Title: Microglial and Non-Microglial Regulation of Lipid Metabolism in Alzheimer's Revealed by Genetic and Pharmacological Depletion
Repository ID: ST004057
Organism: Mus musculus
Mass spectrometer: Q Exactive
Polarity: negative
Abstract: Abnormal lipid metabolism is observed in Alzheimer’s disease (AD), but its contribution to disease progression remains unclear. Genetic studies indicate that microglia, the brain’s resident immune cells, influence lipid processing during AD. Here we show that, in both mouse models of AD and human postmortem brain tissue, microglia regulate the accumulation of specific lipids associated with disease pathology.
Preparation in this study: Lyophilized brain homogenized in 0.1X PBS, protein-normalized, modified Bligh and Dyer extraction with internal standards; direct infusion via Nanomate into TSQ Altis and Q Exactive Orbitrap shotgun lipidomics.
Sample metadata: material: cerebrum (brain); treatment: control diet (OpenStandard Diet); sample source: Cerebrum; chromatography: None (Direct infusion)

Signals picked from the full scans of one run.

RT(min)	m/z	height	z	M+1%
3.19	673.392	2.3e5	1	41
3.19	790.535	2.3e5	-	-
3.19	892.928	2.3e5	-	-
3.19	766.537	2.2e5	1	55
3.19	592.947	2.0e5	-	-
3.19	592.404	1.9e5	1	24
3.19	736.483	1.9e5	-	-
3.19	826.937	1.8e5	-	-
3.19	642.944	1.8e5	-	-
3.19	926.930	1.8e5	1	16
3.19	982.840	1.8e5	-	-
3.19	756.380	1.8e5	1	40
3.19	609.947	1.8e5	-	-
3.19	832.547	1.7e5	-	-
3.19	816.574	1.7e5	-	-
3.19	992.921	1.7e5	-	-
3.19	878.600	1.7e5	1	52
3.19	723.494	1.7e5	1	36
3.19	737.491	1.7e5	-	-
3.19	761.514	1.7e5	-	-
3.19	828.458	1.7e5	-	-
3.19	878.495	1.6e5	-	-
3.19	761.491	1.6e5	2	99
3.19	742.937	1.6e5	-	-
3.28	835.530	5.5e6	1	31
3.28	885.547	3.7e6	1	52
3.28	788.542	2.7e6	1	49
3.28	628.369	1.2e6	-	-
3.28	888.621	1.2e6	1	50
3.28	778.512	1.1e6	-	-
3.28	786.527	9.5e5	-	-
3.28	810.527	8.8e5	1	47
3.28	857.515	8.1e5	1	50
3.28	883.531	7.4e5	1	52
3.28	838.557	7.1e5	1	49
3.28	680.439	6.6e5	-	-
3.28	591.401	5.6e5	-	-
3.28	619.414	5.3e5	-	-
3.28	827.455	3.7e5	-	-
3.28	747.515	3.6e5	1	36
3.28	760.511	3.4e5	-	-
3.28	694.472	3.2e5	-	-
3.28	748.474	3.2e5	-	-
3.28	887.476	2.9e5	-	-
3.28	687.477	2.8e5	-	-
3.28	882.526	2.7e5	-	-
3.28	832.511	2.6e5	-	-
3.28	824.542	2.6e5	1	50
3.28	741.382	2.5e5	-	-
3.28	659.384	2.4e5	-	-
3.28	816.574	1.9e5	1	52
3.28	774.542	1.9e5	-	-
3.28	878.601	1.8e5	-	-
3.28	865.500	1.7e5	1	46
3.28	832.548	1.7e5	1	54
3.28	746.510	1.7e5	-	-
3.28	761.491	1.7e5	-	-
3.28	878.495	1.7e5	1	51
3.28	632.328	1.7e5	-	-
3.28	904.616	1.6e5	1	59
3.29	565.437	1.6e5	-	-
3.39	774.542	1.7e5	-	-
3.44	834.526	7.8e6	1	52
3.44	678.433	5.8e6	1	39
3.44	885.547	2.8e6	1	53
3.44	788.542	2.0e6	1	46
3.44	778.512	7.3e5	-	-
3.44	786.526	6.9e5	-	-
3.44	888.621	6.8e5	-	-
3.44	857.515	5.9e5	1	48
3.44	883.531	5.8e5	1	45
3.44	810.526	5.7e5	-	-
3.44	693.468	5.7e5	-	-
3.44	838.557	4.9e5	1	52
3.44	857.465	4.1e5	-	-
3.44	701.510	2.8e5	-	-
3.44	848.541	2.5e5	-	-
3.44	748.474	2.5e5	-	-
3.44	771.392	2.0e5	-	-
3.44	726.369	1.9e5	-	-
3.51	952.833	7.5e5	1	18
3.51	834.526	3.7e6	1	53
3.51	678.433	2.9e6	1	38
3.51	572.307	1.8e6	1	32
3.51	885.547	1.3e6	1	52
3.51	788.542	8.9e5	1	45
3.51	602.317	4.0e5	-	-
3.51	786.526	3.1e5	1	49
3.51	778.512	3.0e5	1	44
3.51	857.515	3.0e5	1	48
3.51	883.531	3.0e5	1	42
3.51	810.526	2.8e5	1	48
3.51	591.401	2.6e5	1	28
3.51	693.468	2.6e5	1	44
3.51	888.620	2.6e5	-	-
3.51	658.380	2.4e5	1	35
3.51	838.557	2.3e5	1	45
3.51	857.465	2.2e5	1	44
3.51	686.474	2.1e5	1	39
3.51	629.373	1.8e5	1	20
3.54	986.835	7.0e5	-	-
3.54	886.842	5.4e5	1	14
3.54	628.369	4.5e5	-	-
3.54	852.840	2.7e5	-	-
3.54	619.414	1.9e5	2	71
3.54	786.849	1.8e5	1	13
3.80	603.389	5.0e5	1	39
3.80	585.379	2.4e5	1	40
3.80	683.309	1.8e5	1	33
3.83	559.952	5.1e5	1	4
3.84	775.933	2.3e5	-	-
3.85	572.307	3.4e6	1	31
3.85	628.369	9.5e5	1	40
3.85	602.317	7.9e5	1	32
3.85	658.380	4.2e5	1	40
3.85	857.465	3.3e5	1	48
3.85	825.930	2.2e5	-	-
3.85	827.455	2.0e5	1	45
3.85	875.926	1.8e5	-	-
3.85	887.476	1.7e5	1	51
